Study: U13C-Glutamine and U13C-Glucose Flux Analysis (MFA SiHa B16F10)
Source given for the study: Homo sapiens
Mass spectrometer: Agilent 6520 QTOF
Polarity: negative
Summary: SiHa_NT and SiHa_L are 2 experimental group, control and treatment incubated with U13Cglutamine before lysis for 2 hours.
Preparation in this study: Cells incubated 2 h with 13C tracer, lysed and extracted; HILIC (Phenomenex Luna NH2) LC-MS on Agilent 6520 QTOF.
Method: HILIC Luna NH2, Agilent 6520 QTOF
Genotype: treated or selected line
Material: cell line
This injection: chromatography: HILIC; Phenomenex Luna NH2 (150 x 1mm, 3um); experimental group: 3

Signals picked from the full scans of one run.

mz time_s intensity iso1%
186.974 398 1.4e3 -
139.984 398 1.1e3 -
792.569 399 3.2e3 -
173.094 399 2.3e3 -
571.287 399 1.7e3 -
352.144 399 1.5e3 -
331.266 399 1.5e3 -
300.113 399 1.2e3 -
261.057 400 1.3e3 -
574.298 402 1.7e3 -
174.058 403 2.3e3 -
265.146 403 1.3e3 -
212.079 405 1.4e3 -
343.097 406 1.5e3 -
167.065 406 1.5e3 -
156.945 407 1.8e3 -
292.890 408 2.8e3 -
345.122 408 1.8e3 -
223.052 408 1.2e3 -
850.624 409 2.0e3 -
407.155 409 1.2e3 -
848.616 410 1.4e3 -
335.137 411 2.3e3 -
173.097 412 2.1e3 -
833.517 412 1.7e3 -
155.947 413 2.0e3 -
317.127 413 1.6e3 -
131.070 414 2.3e3 -
115.073 414 1.2e3 -
576.491 415 1.8e3 -
208.071 416 3.0e3 -
93.034 416 2.2e3 -
209.068 416 1.4e3 -
352.075 417 1.9e3 -
854.560 417 1.5e3 -
535.218 417 1.3e3 -
832.516 418 2.7e3 53
174.955 418 2.7e3 -
223.047 418 1.3e3 -
823.587 418 1.2e3 60
352.139 418 1.1e3 -
847.611 419 2.4e3 -
582.510 419 2.2e3 -
253.018 419 1.3e3 -
795.559 419 1.1e3 -
806.500 420 3.4e3 50
235.178 420 2.0e3 -
318.099 420 1.3e3 -
584.517 420 1.2e3 -
573.483 421 3.2e3 -
366.152 421 2.7e3 -
285.045 422 1.9e3 -
580.506 422 1.8e3 -
600.535 423 1.5e3 -
538.510 423 1.3e3 -
535.224 423 1.1e3 -
578.499 424 1.8e3 -
291.103 424 1.8e3 -
600.234 424 1.7e3 -
186.971 424 1.1e3 -
597.528 425 3.2e3 -
599.508 425 1.6e3 -
602.544 426 1.5e3 -
276.061 426 1.2e3 -
542.523 426 1.1e3 -
366.149 427 3.5e3 -
232.924 427 3.3e3 -
809.511 428 2.2e3 -
537.507 428 2.1e3 -
451.163 428 1.2e3 -
391.136 428 1.1e3 -
289.058 429 3.0e3 -
822.588 429 2.2e3 -
598.532 429 1.9e3 -
393.142 429 1.6e3 -
604.550 429 1.4e3 -
171.137 429 1.4e3 -
280.026 429 1.4e3 -
334.141 429 1.2e3 -
389.307 430 2.2e3 -
359.119 430 1.3e3 -
808.512 431 2.6e3 -
242.175 431 1.9e3 -
791.544 431 1.8e3 -
276.053 431 1.6e3 -
354.031 432 3.4e3 25
280.023 434 1.9e3 -
466.170 434 1.3e3 -
247.044 435 1.5e3 -
345.114 435 1.4e3 -
160.042 436 2.9e3 21
407.156 437 2.1e3 -
295.998 437 1.2e3 -
399.096 438 3.5e3 -
218.022 438 2.3e3 -
451.159 438 1.2e3 -
262.069 439 2.4e3 -
600.234 439 1.8e3 -
147.058 439 1.2e3 -
272.101 440 2.2e3 -
745.555 440 1.3e3 -
479.173 441 1.7e3 -
599.232 442 3.6e3 -
235.180 442 1.9e3 -
276.057 442 1.8e3 -
810.527 442 1.6e3 68
759.513 442 1.4e3 -
120.039 442 1.2e3 -
784.514 443 1.5e3 63
965.659 443 1.4e3 68
618.429 446 3.6e3 -
616.429 446 3.2e3 -
846.599 446 2.9e3 -
289.060 447 2.3e3 -
759.502 447 1.7e3 -
381.109 449 2.7e3 -
448.305 450 2.4e3 -
466.170 450 1.4e3 47
291.099 450 1.1e3 -
758.498 451 3.4e3 -
255.231 452 3.5e3 -
164.069 452 2.0e3 -
619.432 452 1.4e3 -
885.584 453 1.6e3 -
617.435 453 1.2e3 -
620.437 455 1.3e3 -
172.096 457 3.2e3 -
166.017 457 1.9e3 -
328.065 457 1.1e3 -
174.102 458 2.4e3 -
158.080 458 1.8e3 -
910.598 458 1.4e3 63
466.169 458 1.4e3 -
179.054 458 1.3e3 -
148.040 458 1.1e3 -
343.035 459 2.8e3 -
407.155 460 2.1e3 -
225.078 460 1.1e3 -
487.078 461 1.7e3 -
419.956 463 2.0e3 -
359.114 463 1.1e3 -
272.999 465 1.7e3 -
182.071 466 3.4e3 -
177.039 466 2.7e3 -
235.178 466 1.4e3 -
121.028 466 1.4e3 -
485.078 466 1.4e3 -
227.201 466 1.1e3 -
164.064 467 1.5e3 -
477.161 469 1.2e3 -
331.264 470 1.1e3 -
273.001 471 1.8e3 -
835.543 471 1.4e3 -
523.026 473 1.3e3 -
277.078 473 1.1e3 -
867.559 474 1.9e3 -
401.945 474 1.5e3 -
374.034 476 1.9e3 -
745.547 476 1.6e3 -
79.956 477 2.2e3 -
147.064 477 2.0e3 -
766.539 478 2.8e3 61
848.551 478 1.8e3 -
272.004 478 1.4e3 -
121.028 478 1.4e3 -
321.105 478 1.3e3 -
868.567 478 1.2e3 50
572.479 479 1.1e3 -
705.990 480 1.9e3 -
833.602 480 1.3e3 -
772.519 480 1.3e3 -
147.062 481 2.1e3 -
751.076 481 1.7e3 28
909.600 482 3.0e3 55
724.526 482 2.4e3 62
849.553 482 1.2e3 -
433.971 482 1.1e3 -
896.073 483 1.7e3 -
543.015 483 1.5e3 -
838.550 483 1.5e3 -
120.041 483 1.2e3 -
538.998 484 1.1e3 -
874.095 485 3.3e3 28
537.004 485 3.0e3 -
272.998 485 2.0e3 -
764.527 485 1.7e3 -
626.060 485 1.4e3 -
179.052 486 2.4e3 -
288.973 486 1.4e3 -
321.101 486 1.2e3 -
221.047 487 1.8e3 -
646.045 487 1.7e3 -
746.509 488 1.5e3 -
771.061 489 2.6e3 -
325.031 490 1.6e3 -
272.097 490 1.5e3 -
417.997 490 1.5e3 -
558.987 490 1.4e3 -
193.050 491 3.1e3 -
134.059 491 2.8e3 -
258.920 491 1.4e3 -
434.127 491 1.4e3 -
543.009 491 1.3e3 -
813.546 492 3.4e3 -
523.028 492 1.6e3 -
275.096 492 1.3e3 -
168.020 492 1.3e3 -
231.133 492 1.2e3 -
336.079 492 1.1e3 -
1041.041 492 1.1e3 -
787.033 493 1.3e3 -
263.000 493 1.2e3 -
848.555 493 1.2e3 -
250.028 494 1.3e3 -
164.068 495 1.2e3 -
194.903 496 1.3e3 -
825.547 496 1.3e3 -
300.108 496 1.2e3 -
792.557 497 1.5e3 -
265.141 497 1.4e3 -
307.109 497 1.1e3 -
134.057 498 2.4e3 -
327.052 498 1.4e3 -
434.123 498 1.3e3 32
877.627 498 1.1e3 75
330.118 499 3.5e3 31
196.026 499 2.6e3 -
130.083 499 2.2e3 -
304.132 499 1.3e3 -
286.096 500 2.0e3 -
292.015 500 1.3e3 -
173.953 501 1.3e3 -
181.065 503 3.1e3 -
177.037 503 1.9e3 -
259.089 504 2.9e3 -
215.057 504 2.0e3 -
304.128 504 1.2e3 -
140.029 504 1.2e3 -
231.129 505 1.2e3 -
248.969 506 2.9e3 -
347.085 506 1.4e3 -
444.134 508 1.2e3 -
636.207 508 1.1e3 -
120.042 510 1.4e3 -
227.198 510 1.3e3 -
278.112 510 1.2e3 -
248.039 511 2.0e3 -
372.149 511 1.2e3 -
141.014 511 1.2e3 -
245.091 511 1.2e3 -
519.106 512 1.7e3 -
326.032 512 1.4e3 -
263.001 512 1.1e3 -
176.036 513 3.3e3 -
276.050 513 1.4e3 -
332.088 514 1.2e3 -
290.061 514 1.1e3 -
331.104 515 1.2e3 -
181.963 516 2.6e3 -
265.136 516 1.4e3 -
124.999 517 2.9e3 -
801.550 517 1.3e3 -
796.551 522 2.3e3 -
574.491 522 1.6e3 39
276.049 522 1.5e3 -
682.583 522 1.1e3 -
328.148 523 1.4e3 -
751.545 524 1.7e3 -
637.207 524 1.5e3 -
265.141 526 1.4e3 -
286.098 526 1.1e3 -
797.551 527 1.2e3 -
768.551 528 2.5e3 -
636.210 528 1.4e3 -
775.532 529 3.0e3 -
750.543 529 2.7e3 -
263.047 529 2.3e3 -
778.560 529 1.3e3 -
276.045 530 1.8e3 -
391.119 530 1.2e3 -
210.929 531 1.6e3 -
341.029 531 1.3e3 -
346.092 532 1.3e3 -
178.004 532 1.2e3 -
330.096 533 1.6e3 -
823.565 533 1.5e3 -
275.098 534 1.2e3 -
307.106 535 1.1e3 -
176.007 537 2.5e3 -
519.110 537 2.1e3 -
800.542 538 2.5e3 57
776.554 538 2.1e3 -
391.115 538 1.4e3 29
795.552 539 2.4e3 -
769.553 539 1.3e3 -
176.037 540 2.3e3 -
754.550 541 1.5e3 -
134.891 541 1.2e3 -
521.109 541 1.2e3 -
846.572 542 1.4e3 62
804.601 542 1.2e3 -
391.284 543 1.7e3 -
120.043 543 1.4e3 -
278.113 543 1.3e3 -
178.046 544 1.8e3 -
218.096 544 1.3e3 -
445.192 544 1.1e3 46
276.047 546 1.7e3 -
635.208 548 2.5e3 -
204.063 548 1.8e3 -
330.088 549 1.8e3 -
304.060 550 2.2e3 -
290.060 550 1.6e3 -
248.041 551 3.6e3 -
327.027 551 3.2e3 26
312.904 551 1.6e3 -
245.091 551 1.5e3 -
297.027 551 1.3e3 -
341.034 551 1.2e3 -
339.031 552 2.6e3 -
369.237 552 2.0e3 -
330.082 553 2.2e3 -
778.560 553 1.2e3 -
157.120 553 1.2e3 -
347.085 556 3.1e3 -
312.907 556 1.6e3 -
415.168 556 1.2e3 -
285.095 557 2.4e3 -
326.030 557 1.6e3 -
333.100 557 1.3e3 -
306.065 557 1.3e3 -
155.041 557 1.1e3 -
391.119 558 1.4e3 -
275.049 558 1.2e3 -
285.099 559 1.8e3 -
316.062 559 1.8e3 -
232.921 559 1.3e3 -
220.059 559 1.1e3 -
288.065 560 3.1e3 -
402.137 560 1.5e3 -
289.064 560 1.3e3 -
333.096 560 1.2e3 -
307.110 560 1.2e3 -
389.121 561 3.1e3 -
236.083 561 1.5e3 -
215.066 562 2.0e3 -
846.555 562 1.4e3 -
826.557 562 1.3e3 -
271.148 562 1.2e3 -
346.087 563 1.5e3 -
118.148 563 1.2e3 -
731.544 563 1.1e3 -
276.048 564 2.3e3 -
339.037 564 2.1e3 -
231.131 564 1.6e3 -
252.085 565 1.4e3 -
444.139 565 1.3e3 -
312.094 566 1.3e3 -
346.091 566 1.3e3 -
372.139 567 2.0e3 -
265.144 567 1.1e3 -
331.100 568 3.5e3 -
234.077 568 2.3e3 -
187.105 568 1.8e3 -
821.569 569 1.6e3 -
134.893 569 1.1e3 -
415.167 570 1.3e3 -
341.030 570 1.2e3 -
306.067 570 1.2e3 -
150.076 570 1.1e3 -
783.568 571 1.3e3 -
343.097 571 1.3e3 -
846.548 571 1.3e3 -
291.994 571 1.3e3 -
730.541 572 1.8e3 -
431.173 572 1.4e3 -
365.030 572 1.2e3 -
330.082 573 2.4e3 -
444.131 573 1.5e3 -
375.136 573 1.1e3 -
368.243 574 1.4e3 -
263.051 575 3.7e3 -
317.092 575 2.0e3 -
339.033 575 1.8e3 -
415.173 575 1.4e3 -
290.065 577 1.3e3 -
275.053 577 1.2e3 -
215.030 578 2.2e3 -
132.011 578 1.3e3 -
210.931 579 2.5e3 -
155.045 579 1.9e3 -
793.587 579 1.9e3 -
224.021 579 1.3e3 -
817.606 581 1.7e3 -
217.115 582 1.4e3 -
420.144 582 1.3e3 -
347.089 583 2.8e3 -
464.300 583 1.7e3 -
195.033 583 1.3e3 -
756.552 584 1.3e3 -
